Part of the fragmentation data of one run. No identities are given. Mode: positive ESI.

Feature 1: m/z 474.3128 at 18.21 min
325.3030,149 | 327.2980,86 | 401.2320,1000 | 439.3300,136 | 457.2850,470

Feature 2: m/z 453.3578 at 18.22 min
56.9341,109 | 66.9900,56 | 71.0390,148 | 81.0340,95 | 83.0021,80 | 85.0161,95 | 95.0171,1000 | 97.0530,76 | 109.0670,100 | 123.0770,100 | 141.1680,135 | 159.0860,121 | 239.1691,100 | 435.3320,120

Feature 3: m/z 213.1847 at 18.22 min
57.0111,1000 | 69.0311,611 | 96.9381,92 | 98.9970,126 | 107.0971,49 | 109.0810,51 | 111.0330,64 | 125.9290,54 | 141.1631,91 | 145.0480,67 | 157.0910,147 | 171.1091,71 | 185.0201,48 | 195.0860,47

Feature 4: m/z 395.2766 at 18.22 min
56.9211,191 | 69.0130,230 | 95.0420,114 | 97.0240,156 | 109.1080,183 | 111.1271,107 | 121.0520,64 | 123.0520,139 | 137.0890,101 | 149.0190,73 | 151.1501,102 | 227.1331,139 | 283.1570,279 | 339.1870,1000

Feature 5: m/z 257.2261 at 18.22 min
57.0810,684 | 68.8831,433 | 80.9910,506 | 95.0590,607 | 108.0680,494 | 109.1421,468 | 119.0020,370 | 123.1130,332 | 133.1040,899 | 147.1100,618 | 159.0900,393 | 173.0831,581 | 187.2220,333 | 201.1790,1000

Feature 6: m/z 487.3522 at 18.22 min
61.9270,74 | 94.9890,47 | 102.0371,41 | 123.0560,45 | 135.1241,40 | 147.0321,38 | 203.0631,48 | 272.2170,59 | 319.1310,40 | 345.9670,40 | 346.3750,1000 | 431.3480,132 | 469.3470,60 | 487.3480,779

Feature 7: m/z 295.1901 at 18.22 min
56.9941,195 | 69.0780,60 | 72.9501,210 | 81.0301,67 | 85.0680,45 | 91.0420,238 | 94.9950,91 | 97.1091,51 | 109.0820,75 | 123.0950,46 | 221.1600,44 | 225.1250,1000 | 227.0051,179 | 277.2020,47

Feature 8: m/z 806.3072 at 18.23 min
94.9400,82 | 165.0950,82 | 183.9920,1000 | 184.8950,210 | 293.1150,164 | 491.2010,64 | 531.5820,90 | 534.5530,78 | 535.1640,68 | 624.1810,65 | 624.6070,128 | 736.5410,68 | 771.2100,74 | 789.3770,258

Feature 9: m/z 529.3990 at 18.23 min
85.0961,50 | 88.1110,94 | 89.0720,59 | 102.1070,371 | 124.8771,35 | 184.0721,1000 | 345.2430,34 | 387.4030,33 | 451.3280,30 | 457.3360,48 | 475.4200,68 | 510.3680,166

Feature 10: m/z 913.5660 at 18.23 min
161.8830,185 | 184.1590,152 | 290.8961,188 | 345.2220,195 | 387.0930,285 | 399.1951,293 | 400.9980,234 | 401.3250,1000 | 436.9720,184 | 457.3831,544 | 622.5220,300 | 722.2160,195 | 835.4530,182 | 913.5620,843

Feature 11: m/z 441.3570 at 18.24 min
56.9381,109 | 99.0871,226 | 125.1311,100 | 126.1080,153 | 127.1280,86 | 153.0500,1000 | 159.0081,142 | 167.0331,82 | 181.0491,762 | 199.1241,302 | 341.2950,106 | 352.0951,91 | 381.2650,146 | 385.2151,257

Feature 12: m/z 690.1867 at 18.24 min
66.9691,179 | 68.9920,64 | 81.1090,222 | 83.0771,71 | 95.0751,1000 | 98.1370,115 | 109.0760,269 | 151.1431,130 | 151.9981,46 | 168.0810,58 | 184.0421,317 | 194.1120,428 | 212.1620,760 | 229.9730,43

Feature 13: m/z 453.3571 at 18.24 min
56.9730,143 | 66.9630,107 | 81.0280,151 | 83.0480,116 | 85.0781,199 | 95.0731,1000 | 96.0790,364 | 109.1111,133 | 123.1000,153 | 141.0600,186 | 142.0580,165 | 159.0461,125 | 419.1461,205 | 436.2810,177

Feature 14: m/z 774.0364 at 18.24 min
221.0991,423 | 225.0121,230 | 239.1980,315 | 252.1921,422 | 278.2101,229 | 296.1710,462 | 314.1870,266 | 424.8060,368 | 439.8730,235 | 466.8051,244 | 508.9070,1000 | 540.8030,281 | 550.9780,191 | 714.0580,211

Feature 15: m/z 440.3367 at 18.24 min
57.0171,56 | 83.0811,71 | 85.0421,47 | 95.0360,54 | 109.1111,48 | 123.0530,40 | 126.1070,1000 | 183.9761,45 | 283.3271,105 | 300.3160,62 | 340.3080,399 | 380.3990,89 | 384.2910,65 | 405.4480,56

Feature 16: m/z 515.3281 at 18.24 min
87.9870,54 | 95.0230,31 | 123.0240,48 | 183.9750,49 | 385.1870,247 | 403.2730,272 | 440.7541,32 | 441.2620,1000 | 459.2870,841 | 479.3950,40 | 497.3850,203

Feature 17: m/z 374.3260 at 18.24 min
56.9610,238 | 81.0610,71 | 83.0860,63 | 95.0471,97 | 97.0010,60 | 121.1310,63 | 135.1160,80 | 213.1810,1000 | 247.3100,122 | 265.2530,123 | 287.9330,59 | 339.2010,89 | 356.1050,68 | 374.3260,397

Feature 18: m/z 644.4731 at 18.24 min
88.9510,172 | 95.0530,157 | 123.0950,156 | 133.1130,231 | 175.1601,171 | 184.0251,428 | 213.0980,821 | 241.2510,253 | 353.1721,185 | 371.3110,170 | 453.3721,521 | 469.3441,1000 | 497.3340,206 | 609.5320,838

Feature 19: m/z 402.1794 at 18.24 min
99.0470,742 | 99.9960,264 | 149.0000,356 | 171.1270,431 | 185.0191,260 | 221.0260,389 | 222.0500,684 | 225.1520,730 | 226.0661,905 | 239.1220,547 | 240.0040,585 | 296.0630,1000 | 299.8600,232 | 347.1520,416

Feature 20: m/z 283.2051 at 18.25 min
55.0121,113 | 57.0140,61 | 69.0400,42 | 83.0930,33 | 88.0940,373 | 97.1080,35 | 142.0970,1000

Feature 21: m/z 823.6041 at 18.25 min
123.0400,85 | 184.0810,314 | 185.1481,46 | 202.0840,153 | 283.1490,119 | 284.1310,151 | 340.3240,1000 | 366.1021,95 | 368.2880,37 | 402.1150,123 | 481.2670,37 | 623.5660,257 | 751.4360,52 | 805.4080,44

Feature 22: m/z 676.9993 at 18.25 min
184.1420,309 | 384.8280,236 | 385.7191,419 | 399.8040,200 | 401.0240,412 | 427.6671,264 | 428.0530,192 | 468.9651,145 | 469.9250,752 | 484.7540,198 | 511.9240,697 | 526.9020,598 | 554.0250,1000 | 636.3750,515

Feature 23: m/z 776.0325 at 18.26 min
252.2760,1000 | 280.1711,361 | 298.3100,531 | 384.7110,511 | 426.7570,451 | 468.8391,550 | 510.9760,691 | 514.8030,434 | 542.7811,344 | 552.9450,280 | 564.8650,249 | 578.8910,596 | 606.0291,441 | 715.8450,394

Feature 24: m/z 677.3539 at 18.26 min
184.1130,101 | 202.9130,67 | 356.9230,99 | 366.3361,191 | 384.7290,330 | 426.7331,219 | 427.1510,67 | 441.8870,90 | 468.9130,370 | 510.9330,223 | 525.8560,117 | 553.0230,305 | 621.2690,106 | 635.4310,1000

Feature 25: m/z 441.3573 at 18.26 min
57.0690,379 | 66.9680,420 | 83.0880,408 | 95.0930,456 | 99.0850,362 | 102.1240,303 | 123.0790,522 | 153.0961,976 | 153.9361,619 | 181.0410,1000 | 182.1490,506 | 199.1220,314 | 335.1800,544 | 386.1841,508

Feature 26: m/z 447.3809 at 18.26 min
56.9281,254 | 71.0321,357 | 72.9600,179 | 85.0571,394 | 91.0311,179 | 99.0080,213 | 148.8840,1000 | 165.0070,149 | 167.0031,294 | 359.0880,194 | 360.0160,163 | 360.9030,755 | 391.1830,252 | 429.4580,217

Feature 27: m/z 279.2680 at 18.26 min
56.9211,139 | 68.9970,35 | 95.0691,38 | 148.9720,1000 | 279.2700,151

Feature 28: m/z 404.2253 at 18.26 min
99.0210,142 | 121.1000,143 | 177.0970,1000 | 211.0470,332 | 223.0420,342 | 224.8720,212 | 226.9960,605 | 238.9240,178 | 241.0220,300 | 275.0310,581 | 283.0920,161 | 297.1320,418 | 301.0661,168 | 339.2810,331

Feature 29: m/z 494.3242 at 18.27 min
80.9501,55 | 82.9751,55 | 85.0460,46 | 86.0470,53 | 97.1050,52 | 104.1191,737 | 121.0270,58 | 123.1211,53 | 127.0531,67 | 178.9881,62 | 184.0621,1000 | 441.3160,60 | 476.3090,248 | 476.7210,45

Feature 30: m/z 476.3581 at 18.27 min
117.0480,154 | 149.0220,562 | 167.0340,524 | 221.0921,938 | 225.1171,930 | 227.0371,146 | 239.0320,1000 | 281.0000,154 | 295.1381,753 | 299.0660,753 | 313.1140,196 | 339.2031,166 | 369.1090,784 | 381.2740,674

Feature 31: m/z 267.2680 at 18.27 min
56.9740,1000 | 69.0420,390 | 71.0370,357 | 81.0841,341 | 83.1121,279 | 94.9730,608 | 97.0880,290 | 98.9891,473 | 107.0120,273 | 109.0710,559 | 111.1410,272 | 123.1360,394 | 151.0630,250 | 249.1220,310

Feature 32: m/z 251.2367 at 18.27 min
56.9821,163 | 58.9571,1000 | 83.0870,69 | 95.0260,194 | 97.0210,60 | 98.9581,201 | 109.0871,58 | 120.0831,116 | 149.0320,317 | 153.0510,79 | 191.0961,69 | 194.9320,69 | 209.2340,64 | 233.1720,149

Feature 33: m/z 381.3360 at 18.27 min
54.9631,180 | 56.9040,272 | 67.0051,221 | 69.1001,385 | 81.0871,362 | 83.0930,463 | 85.0830,166 | 95.1011,549 | 109.0930,334 | 121.1060,215 | 135.0560,276 | 265.1640,254 | 269.1520,170 | 325.2990,1000

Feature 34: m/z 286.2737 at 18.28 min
56.9841,1000 | 59.9680,144 | 61.9540,838 | 68.9970,133 | 71.0940,420 | 74.0270,159 | 81.0550,138 | 86.0721,763 | 90.0850,97 | 97.0351,149 | 118.1080,106 | 123.1630,322 | 174.0970,91 | 268.1801,124

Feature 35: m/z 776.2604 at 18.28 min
184.0590,536 | 252.1290,583 | 254.2480,496 | 298.2080,800 | 384.8060,382 | 426.7791,718 | 468.8730,485 | 483.8500,351 | 510.9221,1000 | 514.8790,441 | 542.8210,909 | 578.9450,406 | 605.9570,463 | 715.9780,824

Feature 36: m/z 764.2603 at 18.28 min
69.0060,125 | 81.0901,98 | 83.0281,173 | 97.0320,148 | 140.1530,138 | 184.0421,515 | 208.1441,92 | 272.2420,75 | 283.0160,117 | 338.2771,82 | 475.9790,1000 | 519.7521,203 | 693.1070,116 | 696.4480,77

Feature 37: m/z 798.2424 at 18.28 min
184.1031,277 | 187.0080,40 | 240.2790,42 | 284.9731,54 | 379.4130,59 | 413.7420,68 | 435.2331,41 | 495.3450,54 | 544.2070,40 | 601.1800,39 | 696.1610,72 | 740.2501,114 | 745.4861,44 | 798.2391,1000

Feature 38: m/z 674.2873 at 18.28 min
136.9611,164 | 183.9970,481 | 310.2810,242 | 311.2450,393 | 354.7590,291 | 381.2210,148 | 382.7510,522 | 424.7760,592 | 466.8830,618 | 508.6780,294 | 509.0420,371 | 523.8550,509 | 550.9830,1000 | 657.4150,145

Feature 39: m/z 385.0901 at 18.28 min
73.0230,153 | 91.1070,152 | 99.0800,140 | 102.0161,126 | 149.0280,222 | 167.0220,232 | 221.1060,404 | 225.0081,1000 | 226.9861,244 | 238.9960,560 | 295.0591,164 | 299.0280,240 | 356.7960,466 | 367.3970,96

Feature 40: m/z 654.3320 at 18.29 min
169.9871,35 | 239.1191,36 | 258.2121,39 | 313.1381,46 | 465.3061,147 | 524.9020,67 | 525.2560,224 | 525.5591,31 | 546.1700,32 | 581.2860,1000 | 581.9940,41 | 583.4951,49 | 601.4750,77 | 637.3171,922

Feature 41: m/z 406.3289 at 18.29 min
57.0230,28 | 71.0150,42 | 177.1961,38 | 179.0640,27 | 227.0351,47 | 266.2310,33 | 283.2120,40 | 284.8870,31 | 349.2910,45 | 350.2780,276 | 360.2220,429 | 364.3590,30 | 388.2071,32 | 406.3320,1000

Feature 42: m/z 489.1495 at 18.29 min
105.1150,974 | 119.0580,211 | 123.0770,711 | 203.0961,227 | 216.1171,198 | 377.0980,685 | 400.8110,250 | 411.0830,756 | 418.7660,304 | 419.1200,227 | 433.2920,485 | 453.3871,209 | 454.4880,1000 | 471.4010,284

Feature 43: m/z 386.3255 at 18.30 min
74.0560,232 | 91.0751,421 | 98.9221,319 | 149.0730,216 | 167.0790,238 | 221.1040,338 | 222.0950,356 | 225.0540,798 | 226.0290,1000 | 239.1460,428 | 240.1460,526 | 245.0410,260 | 299.9840,479 | 368.3340,374

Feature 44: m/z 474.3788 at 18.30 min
67.0311,320 | 81.0210,268 | 94.9900,294 | 101.0841,282 | 113.0450,261 | 129.0300,252 | 245.0690,271 | 325.3900,384 | 327.2430,398 | 362.1920,246 | 401.2770,1000 | 418.2550,954 | 439.4300,497 | 457.3670,908

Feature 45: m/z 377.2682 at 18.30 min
57.0450,136 | 71.0321,103 | 80.9921,32 | 95.1251,40 | 102.1201,48 | 109.1070,40 | 117.0181,45 | 148.9960,1000 | 166.9680,145 | 317.2620,36 | 321.1490,40 | 335.1520,345 | 359.2910,54

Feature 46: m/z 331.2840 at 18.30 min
57.0061,328 | 69.0560,154 | 71.0050,246 | 72.9891,145 | 81.0570,219 | 83.0980,153 | 85.0210,167 | 95.0250,355 | 99.0680,1000 | 107.9900,227 | 109.0520,216 | 175.2210,140 | 247.1900,832 | 313.0910,168

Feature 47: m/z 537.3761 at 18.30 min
104.0530,218 | 148.9790,198 | 149.9901,112 | 167.0160,196 | 280.9550,144 | 282.0021,83 | 299.1300,1000 | 300.0700,788 | 345.9271,96 | 415.0070,74 | 416.0190,322 | 477.3340,252 | 501.4510,201 | 504.0580,176

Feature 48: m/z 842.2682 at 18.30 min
184.0411,355 | 293.0670,663 | 323.1970,269 | 571.8441,929 | 572.2840,288 | 655.5281,233 | 670.0900,226 | 698.1870,232 | 714.0190,1000 | 730.1750,269 | 742.2500,300 | 756.0750,349 | 784.3660,346 | 826.5550,229

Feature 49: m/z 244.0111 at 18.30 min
54.9930,679 | 57.0470,52 | 57.9630,74 | 72.9380,287 | 81.0980,55 | 83.1070,1000 | 85.0190,82 | 112.0321,121 | 129.9090,71 | 160.0100,362 | 169.9550,61 | 188.0661,72 | 215.9850,118 | 226.0580,71

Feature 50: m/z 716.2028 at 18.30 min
95.1170,57 | 119.0561,1000 | 133.0411,94 | 238.1411,223 | 303.0351,83 | 384.8020,132 | 426.8290,93 | 441.8560,54 | 468.7581,83 | 510.8921,117 | 514.8270,59 | 542.8600,58 | 578.9161,77 | 606.0281,78

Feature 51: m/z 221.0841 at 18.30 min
55.0350,51 | 56.9901,70 | 73.0150,216 | 75.0430,86 | 91.0991,151 | 93.0940,100 | 95.0690,56 | 107.0350,54 | 109.0750,57 | 121.0050,66 | 148.9821,1000 | 177.0130,82 | 181.0210,58 | 209.0720,73

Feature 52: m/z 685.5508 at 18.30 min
73.0311,44 | 119.0030,38 | 123.0371,51 | 225.1360,58 | 285.1230,37 | 299.1290,40 | 340.9601,39 | 355.0381,50 | 356.0911,75 | 359.1201,151 | 359.9350,83 | 429.0201,41 | 430.1220,128 | 570.7001,1000

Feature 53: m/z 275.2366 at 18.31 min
93.0721,377 | 95.1041,287 | 96.0190,259 | 98.9911,1000 | 105.0721,629 | 105.9710,203 | 109.0311,389 | 111.0260,257 | 122.0790,202 | 123.1291,595 | 135.0990,577 | 174.9850,232 | 202.2490,214 | 258.2310,918

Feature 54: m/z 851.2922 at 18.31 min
81.0300,710 | 95.0290,1000 | 97.0810,224 | 183.0290,222 | 184.0760,263 | 185.0321,263 | 225.1530,238 | 292.2080,554 | 314.0000,215 | 490.0830,702 | 533.9640,814 | 668.5800,234 | 674.1291,368 | 770.2970,426

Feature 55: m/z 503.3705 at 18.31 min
88.9351,243 | 121.0750,280 | 148.9810,332 | 165.0281,223 | 229.1770,238 | 239.0341,198 | 299.0171,770 | 314.2271,347 | 354.3660,1000 | 358.8721,236 | 391.2300,263 | 447.2360,556 | 468.3271,619 | 485.4120,717

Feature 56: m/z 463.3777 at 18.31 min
90.9790,71 | 109.1170,76 | 149.0190,109 | 167.0181,85 | 177.0981,164 | 341.9771,106 | 351.2670,94 | 358.9940,258 | 359.9250,717 | 407.2410,82 | 419.3281,1000 | 427.4010,72 | 430.1190,270 | 445.3860,373

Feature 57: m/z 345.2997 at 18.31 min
56.9870,320 | 69.0310,64 | 71.0810,182 | 81.0230,117 | 83.0290,107 | 85.0510,148 | 95.0411,224 | 97.0611,110 | 111.0580,65 | 123.1050,96 | 285.2400,66 | 289.1081,1000 | 303.1660,92 | 327.2500,204

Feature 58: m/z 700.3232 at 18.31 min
119.0640,408 | 120.0670,95 | 183.9780,38 | 221.1171,35 | 225.0520,48 | 239.0661,52 | 299.0960,43 | 314.3141,1000 | 371.0030,30

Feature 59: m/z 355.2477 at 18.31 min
57.0181,275 | 73.0071,711 | 81.0421,134 | 83.0300,101 | 91.0620,537 | 95.1100,164 | 109.0871,134 | 123.0600,168 | 249.1360,134 | 268.9540,156 | 284.9530,1000 | 299.1480,191 | 313.2501,166 | 337.2961,145

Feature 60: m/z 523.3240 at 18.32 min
104.1330,417 | 105.1130,124 | 184.1131,510 | 185.0870,154 | 327.0601,28 | 365.1900,110 | 381.4021,44 | 383.1860,59 | 403.2860,39 | 417.2570,75 | 460.2930,54 | 463.3210,332 | 505.4100,128 | 523.3301,1000

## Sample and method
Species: Homo sapiens
Mass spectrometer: Orbitrap Eclipse
Preparation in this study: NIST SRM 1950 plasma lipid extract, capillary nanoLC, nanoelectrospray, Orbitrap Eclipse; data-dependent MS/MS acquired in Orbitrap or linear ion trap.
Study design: Lipidomics of NIST SRM 1950 reference plasma was used to test a capillary LC/nanoelectrospray method on an Orbitrap Tribrid instrument. MS/MS acquisition in the Orbitrap analyzer was compared with acquisition in the quadrupole linear ion trap (QLT), each in triplicate.
Method: MS/MS in quadrupole linear ion trap
Material: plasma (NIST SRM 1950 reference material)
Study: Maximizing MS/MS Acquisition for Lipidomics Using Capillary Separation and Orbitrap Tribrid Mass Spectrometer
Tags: lipidomics, nanoLC, tribrid instrument
